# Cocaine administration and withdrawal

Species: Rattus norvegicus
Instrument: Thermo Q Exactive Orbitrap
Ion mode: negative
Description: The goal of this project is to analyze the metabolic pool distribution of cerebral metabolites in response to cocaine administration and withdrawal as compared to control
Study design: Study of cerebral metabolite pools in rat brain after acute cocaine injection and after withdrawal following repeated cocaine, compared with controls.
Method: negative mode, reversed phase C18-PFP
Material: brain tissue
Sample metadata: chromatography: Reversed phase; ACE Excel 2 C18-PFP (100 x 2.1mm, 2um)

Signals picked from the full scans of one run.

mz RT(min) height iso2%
638.7 6.07 9.0e3 -
984.8 6.07 8.4e3 -
785.6 6.07 7.5e3 -
651.6 6.07 6.7e3 -
763.8 6.07 6.3e3 -
527.3 6.07 5.9e3 -
957.4 6.08 1.7e4 -
946.0 6.08 1.4e4 -
267.3 6.08 1.3e4 -
974.7 6.08 1.2e4 -
637.6 6.08 1.0e4 -
867.3 6.08 8.7e3 -
474.9 6.08 8.6e3 -
951.4 6.08 8.1e3 -
535.6 6.08 7.9e3 -
838.8 6.08 7.5e3 -
994.7 6.08 6.3e3 -
367.6 6.08 5.9e3 -
981.6 6.08 5.7e3 -
667.4 6.08 1.2e4 -
729.9 6.08 1.2e4 -
606.7 6.08 9.9e3 -
819.7 6.08 9.8e3 -
703.8 6.08 8.5e3 -
533.5 6.08 7.9e3 -
775.7 6.08 6.9e3 -
625.4 6.08 6.7e3 -
668.8 6.08 6.4e3 -
591.8 6.08 5.4e3 -
850.3 6.09 2.8e4 -
661.7 6.09 2.0e4 -
830.7 6.09 1.5e4 -
972.0 6.09 1.4e4 -
880.7 6.09 1.2e4 -
870.1 6.09 1.2e4 -
773.3 6.09 1.1e4 -
952.3 6.09 1.0e4 -
985.5 6.09 9.3e3 -
961.3 6.09 8.6e3 -
425.2 6.09 6.0e3 -
898.3 6.10 3.3e4 -
913.3 6.10 2.4e4 -
663.7 6.10 2.0e4 -
958.3 6.10 1.9e4 -
758.8 6.10 1.7e4 -
908.2 6.10 1.6e4 -
931.9 6.10 1.6e4 -
688.5 6.10 1.6e4 -
303.4 6.10 1.2e4 -
817.8 6.10 9.1e3 -
465.5 6.10 7.5e3 -
720.5 6.10 7.5e3 -
797.8 6.10 6.5e3 -
997.1 6.10 6.2e3 -
524.4 6.10 5.9e3 -
813.6 6.10 5.6e3 -
197.1 6.10 5.4e3 -
978.6 6.11 1.8e4 -
703.6 6.11 1.4e4 -
828.6 6.11 1.3e4 -
308.4 6.11 1.2e4 -
967.9 6.11 1.2e4 -
839.6 6.11 8.8e3 -
374.6 6.11 7.5e3 -
676.9 6.11 7.2e3 -
362.7 6.11 6.3e3 -
801.8 6.11 6.3e3 -
652.8 6.11 6.2e3 -
914.4 6.11 2.8e4 -
944.3 6.11 1.5e4 -
745.0 6.11 1.5e4 -
868.4 6.11 1.3e4 -
930.5 6.11 1.2e4 -
523.3 6.11 1.0e4 -
937.7 6.11 9.2e3 -
685.6 6.11 8.0e3 -
675.7 6.11 7.6e3 -
852.5 6.11 7.2e3 -
322.4 6.11 5.8e3 -
699.6 6.11 5.7e3 -
187.1 6.11 5.5e3 -
915.1 6.12 3.5e4 -
921.2 6.12 1.3e4 -
357.0 6.12 8.2e3 -
743.5 6.12 7.2e3 -
617.7 6.12 6.8e3 -
233.2 6.12 5.6e3 -
910.2 6.13 2.5e4 -
791.9 6.13 1.3e4 -
881.7 6.13 9.3e3 -
953.5 6.13 8.4e3 -
710.7 6.13 8.3e3 -
865.2 6.13 7.4e3 -
709.1 6.13 7.3e3 -
841.3 6.13 5.4e3 -
926.2 6.14 3.7e4 -
830.9 6.14 2.2e4 -
936.5 6.14 1.3e4 -
745.8 6.14 1.1e4 -
762.7 6.14 1.1e4 -
999.7 6.14 1.0e4 -
707.6 6.14 9.6e3 -
715.8 6.14 7.9e3 -
748.6 6.14 7.6e3 -
970.6 6.14 2.1e4 -
928.3 6.14 1.3e4 -
955.4 6.14 1.2e4 -
423.1 6.14 1.1e4 -
399.2 6.14 1.0e4 -
183.1 6.14 8.0e3 -
704.6 6.14 7.9e3 -
991.5 6.14 7.6e3 -
950.8 6.14 7.1e3 -
788.7 6.14 5.9e3 -
828.9 6.14 5.6e3 -
305.3 6.15 2.8e4 -
942.3 6.15 2.0e4 -
936.0 6.15 1.7e4 -
820.7 6.15 1.7e4 -
894.0 6.15 1.6e4 -
856.6 6.15 1.4e4 -
842.5 6.15 1.2e4 -
596.4 6.15 1.1e4 -
972.7 6.15 9.6e3 -
710.3 6.15 8.7e3 -
378.6 6.15 8.5e3 -
732.8 6.15 8.3e3 -
677.4 6.15 8.0e3 -
422.6 6.15 7.3e3 -
680.8 6.15 6.1e3 -
424.2 6.15 5.9e3 -
772.4 6.15 5.8e3 -
563.7 6.15 5.5e3 -
778.9 6.15 5.4e3 -
897.3 6.16 2.4e4 -
671.7 6.16 1.2e4 -
844.5 6.16 1.1e4 -
635.8 6.16 1.1e4 -
969.0 6.16 1.1e4 -
731.8 6.16 1.0e4 -
473.3 6.16 1.0e4 -
947.7 6.16 8.5e3 -
605.7 6.16 7.3e3 -
724.7 6.16 7.2e3 -
683.3 6.16 6.4e3 -
741.8 6.16 6.2e3 -
713.4 6.16 6.0e3 -
250.6 6.16 5.5e3 -
924.2 6.17 2.3e4 -
393.5 6.17 1.5e4 -
954.0 6.17 1.0e4 -
813.1 6.17 1.0e4 -
812.3 6.17 8.2e3 -
681.2 6.17 6.8e3 -
620.1 6.17 3.1e4 -
913.5 6.17 2.2e4 -
917.9 6.17 2.2e4 -
700.7 6.17 1.2e4 -
906.0 6.17 9.2e3 -
921.5 6.17 9.0e3 -
720.6 6.17 8.6e3 -
836.3 6.18 3.7e4 -
917.2 6.18 2.3e4 -
855.6 6.18 1.6e4 -
756.6 6.18 1.6e4 -
940.1 6.18 1.5e4 -
908.2 6.18 1.4e4 -
881.1 6.18 1.3e4 -
854.6 6.18 1.2e4 -
796.7 6.18 1.0e4 -
838.3 6.18 8.4e3 -
769.8 6.18 7.4e3 -
441.4 6.19 1.9e4 19
425.4 6.19 1.5e4 -
667.6 6.19 1.2e4 -
745.4 6.19 1.1e4 -
638.9 6.19 1.1e4 -
905.1 6.19 8.3e3 -
987.0 6.19 7.8e3 -
596.8 6.19 7.8e3 -
974.4 6.19 7.3e3 -
381.4 6.19 6.2e3 -
983.0 6.19 5.4e3 -
937.6 6.20 1.6e4 -
931.5 6.20 1.6e4 -
829.7 6.20 1.4e4 -
883.4 6.20 1.4e4 -
731.5 6.20 1.3e4 -
791.6 6.20 1.2e4 -
950.3 6.20 1.1e4 -
928.1 6.20 1.0e4 -
426.4 6.20 8.6e3 -
583.6 6.20 8.0e3 -
743.5 6.20 8.0e3 -
923.0 6.20 7.7e3 -
394.2 6.20 7.4e3 -
716.6 6.20 6.8e3 -
242.6 6.20 6.0e3 -
639.7 6.20 5.6e3 -
845.6 6.20 1.9e4 -
